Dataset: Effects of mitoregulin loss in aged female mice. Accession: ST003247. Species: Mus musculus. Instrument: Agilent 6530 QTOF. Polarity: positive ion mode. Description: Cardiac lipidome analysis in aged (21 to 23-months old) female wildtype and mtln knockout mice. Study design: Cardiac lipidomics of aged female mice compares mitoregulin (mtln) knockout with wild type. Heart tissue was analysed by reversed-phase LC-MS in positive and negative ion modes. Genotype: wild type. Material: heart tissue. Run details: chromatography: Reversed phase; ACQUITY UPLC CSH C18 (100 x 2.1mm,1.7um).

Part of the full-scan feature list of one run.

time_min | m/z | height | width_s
6.42 | 875.624 | 4.7e3 | 6
6.42 | 1568.064 | 4.4e3 | 4
6.42 | 889.640 | 4.0e3 | 7
6.42 | 1586.104 | 3.2e3 | 6
6.42 | 1544.065 | 3.1e3 | 6
6.42 | 1644.087 | 3.0e3 | 6
6.42 | 715.570 | 2.8e3 | 7
6.42 | 1590.058 | 1.7e3 | 6
6.44 | 419.315 | 7.3e3 | 6
6.44 | 1612.119 | 5.8e3 | 6
6.44 | 845.533 | 3.0e3 | 4
6.44 | 1636.118 | 2.7e3 | 6
6.44 | 1562.104 | 2.6e3 | 6
6.44 | 1663.131 | 2.1e3 | 4
6.45 | 837.618 | 1.8e4 | 6
6.45 | 878.570 | 1.1e4 | 11
6.45 | 1607.074 | 2.3e3 | 6
6.46 | 368.389 | 1.7e4 | 5
6.46 | 802.538 | 1.3e4 | 11
6.46 | 738.515 | 6.9e3 | 5
6.46 | 469.508 | 4.5e3 | 5
6.46 | 813.559 | 3.4e3 | 17
6.46 | 843.571 | 2.2e3 | 8
6.47 | 455.493 | 6.1e3 | 5
6.47 | 1624.110 | 2.3e3 | 5
6.47 | 978.446 | 1.6e3 | 9
6.47 | 752.555 | 1.6e3 | 6
6.48 | 854.567 | 2.0e4 | 6
6.48 | 779.545 | 7.1e3 | 21
6.48 | 870.540 | 3.3e3 | 6
6.50 | 866.587 | 2.6e3 | 7
6.50 | 385.346 | 1.7e3 | 6
6.51 | 840.554 | 2.3e4 | 7
6.51 | 846.597 | 1.1e4 | 7
6.51 | 747.519 | 6.0e3 | 11
6.51 | 575.503 | 4.2e3 | 6
6.51 | 824.581 | 3.0e3 | 11
6.52 | 774.560 | 3.0e3 | 10
6.52 | 681.364 | 2.7e3 | 8
6.52 | 754.455 | 1.9e3 | 7
6.52 | 798.543 | 1.9e3 | 4
6.52 | 908.538 | 1.7e3 | 7
6.53 | 698.391 | 1.9e4 | 8
6.53 | 760.571 | 5.9e3 | 9
6.53 | 1601.120 | 1.7e3 | 4
6.53 | 560.401 | 1.6e3 | 9
6.54 | 718.538 | 3.1e3 | 11
6.56 | 895.660 | 8.5e3 | 6
6.56 | 750.509 | 5.8e3 | 6
6.56 | 1564.126 | 3.9e3 | 5
6.56 | 240.151 | 1.6e3 | 9
6.57 | 836.559 | 1.3e4 | 8
6.57 | 805.053 | 4.7e3 | 4
6.57 | 448.335 | 4.5e3 | 6
6.57 | 862.519 | 2.1e3 | 9
6.57 | 848.588 | 2.0e3 | 4
6.58 | 872.543 | 6.4e3 | 7
6.58 | 889.530 | 4.4e3 | 9
6.58 | 954.448 | 3.5e3 | 9
6.58 | 874.568 | 1.7e3 | 8
6.59 | 1463.031 | 3.5e3 | 6
6.60 | 754.563 | 7.4e3 | 4
6.60 | 726.532 | 4.6e3 | 4
6.60 | 714.519 | 1.9e3 | 4
6.61 | 746.525 | 4.3e3 | 4
6.61 | 681.479 | 3.4e3 | 6
6.61 | 762.542 | 2.5e3 | 6
6.61 | 502.319 | 2.2e3 | 19
6.61 | 703.456 | 1.7e3 | 4
6.61 | 358.367 | 1.6e3 | 26
6.61 | 982.661 | 1.6e3 | 6
6.61 | 330.335 | 1.6e3 | 31
6.63 | 740.560 | 1.6e4 | 6
6.63 | 817.053 | 2.0e3 | 6
6.64 | 838.571 | 8.3e3 | 6
6.64 | 186.058 | 7.1e3 | 24
6.64 | 738.510 | 4.0e3 | 6
6.64 | 242.284 | 2.1e3 | 77
6.64 | 714.527 | 1.7e3 | 4
6.64 | 217.105 | 1.7e3 | 12
6.64 | 978.455 | 1.6e3 | 4
6.65 | 525.047 | 5.9e3 | 4
6.65 | 194.116 | 3.7e3 | 3
6.65 | 904.582 | 3.5e3 | 5
6.65 | 800.565 | 2.5e3 | 6
6.65 | 636.497 | 2.3e3 | 6
6.65 | 799.544 | 2.1e3 | 4
6.65 | 494.566 | 1.9e3 | 6
6.65 | 289.293 | 1.8e3 | 26
6.65 | 978.447 | 1.6e3 | 5
6.66 | 882.601 | 2.6e4 | 5
6.66 | 787.068 | 5.7e3 | 5
6.66 | 866.592 | 2.1e3 | 4
6.66 | 913.530 | 2.1e3 | 6
6.66 | 752.545 | 2.0e3 | 9
6.67 | 822.601 | 2.5e4 | 5
6.67 | 517.904 | 2.2e4 | 4
6.67 | 766.565 | 1.3e4 | 6
6.67 | 1034.799 | 1.0e4 | 4
6.67 | 896.543 | 3.5e3 | 4
